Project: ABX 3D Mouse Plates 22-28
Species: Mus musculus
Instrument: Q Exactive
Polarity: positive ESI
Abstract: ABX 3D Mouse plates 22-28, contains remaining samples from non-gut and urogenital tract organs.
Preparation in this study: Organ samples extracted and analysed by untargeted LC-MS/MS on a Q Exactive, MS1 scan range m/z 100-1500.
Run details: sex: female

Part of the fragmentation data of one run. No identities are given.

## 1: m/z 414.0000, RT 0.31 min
413.998; 87 / 330.011; 26 / 315.980; 24 / 306.994; 1000 / 288.984; 868
271.956; 24 / 199.990; 164 / 181.980; 275 / 163.980; 218

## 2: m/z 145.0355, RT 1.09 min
122.019; 1000 / 121.966; 75 / 104.009; 52 / 97.008; 46 / 84.960; 122
78.997; 29

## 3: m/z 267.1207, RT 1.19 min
267.120; 1000 / 248.901; 29 / 223.094; 38 / 192.912; 25 / 184.005; 24
174.900; 44 / 159.823; 22 / 120.945; 23 / 84.960; 104 / 52.921; 21

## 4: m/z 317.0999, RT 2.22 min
317.099; 1000 / 289.105; 245 / 102.091; 357 / 81.959; 59

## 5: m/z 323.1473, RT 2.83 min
323.147; 1000 / 215.152; 150 / 184.946; 63 / 184.075; 82 / 102.092; 148

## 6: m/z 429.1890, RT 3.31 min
429.189; 1000 / 375.130; 14 / 296.206; 17 / 281.859; 15 / 233.079; 19
181.069; 24 / 162.021; 14 / 155.052; 20 / 123.081; 350 / 86.097; 16

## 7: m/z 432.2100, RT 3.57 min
432.208; 1000 / 216.626; 88 / 211.473; 98 / 186.423; 91 / 175.074; 96
137.616; 90 / 135.245; 88 / 110.562; 84 / 92.359; 85 / 89.184; 85

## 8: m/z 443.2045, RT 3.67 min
183.164; 1000 / 75.936; 808 / 57.006; 729 / 50.027; 683

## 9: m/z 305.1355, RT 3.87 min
305.136; 1000 / 287.125; 113 / 240.098; 65 / 218.241; 60 / 201.089; 64
184.074; 79 / 91.915; 60 / 86.097; 86 / 79.055; 56 / 74.013; 54

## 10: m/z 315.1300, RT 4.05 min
283.108; 803 / 269.128; 144 / 255.113; 601 / 241.097; 1000 / 240.090; 163
229.096; 253 / 227.119; 66 / 226.073; 235 / 213.103; 149 / 55.018; 66

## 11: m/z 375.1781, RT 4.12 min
375.177; 1000 / 357.205; 76 / 269.981; 66 / 253.841; 58 / 129.070; 65
107.050; 70 / 103.117; 57 / 91.055; 57

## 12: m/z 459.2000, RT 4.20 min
459.198; 1000 / 285.079; 55 / 267.067; 159 / 245.048; 178 / 189.796; 42
184.075; 52 / 85.945; 42
